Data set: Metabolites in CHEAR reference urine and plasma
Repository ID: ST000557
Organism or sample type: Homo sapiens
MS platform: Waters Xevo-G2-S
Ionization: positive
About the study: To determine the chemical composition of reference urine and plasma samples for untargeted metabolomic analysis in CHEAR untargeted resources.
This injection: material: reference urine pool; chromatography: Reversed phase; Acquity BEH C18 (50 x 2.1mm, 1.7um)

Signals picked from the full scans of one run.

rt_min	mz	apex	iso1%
2.29	273.047	7.0e2	-
2.29	229.153	6.2e2	-
2.29	585.034	5.9e2	-
2.29	194.123	5.1e2	-
2.29	236.045	4.2e2	-
2.29	388.038	4.2e2	-
2.29	297.029	3.5e2	-
2.30	776.175	1.5e3	-
2.30	755.159	9.5e2	-
2.30	98.984	4.7e2	-
2.30	1058.187	3.6e2	-
2.32	582.108	1.4e3	-
2.32	503.128	1.2e3	-
2.34	312.004	1.5e3	-
2.34	598.073	8.3e2	-
2.34	194.115	7.2e2	-
2.34	280.095	6.8e2	-
2.34	250.071	6.6e2	-
2.34	107.049	6.5e2	-
2.36	170.117	1.1e3	-
2.36	224.024	8.4e2	-
2.36	650.639	6.8e2	-
2.36	736.087	5.4e2	-
2.36	335.058	4.8e2	-
2.36	223.014	4.7e2	-
2.36	125.981	4.7e2	-
2.36	239.061	4.7e2	-
2.36	504.123	4.6e2	-
2.36	774.121	3.1e2	-
2.36	1093.162	3.0e2	-
2.37	324.568	1.1e3	-
2.37	273.042	1.0e3	-
2.37	648.112	9.9e2	-
2.37	510.097	8.6e2	-
2.37	742.107	8.1e2	-
2.37	570.065	3.8e2	-
2.37	525.137	3.6e2	-
2.39	397.070	1.5e3	-
2.39	239.034	7.1e2	-
2.39	663.088	6.6e2	-
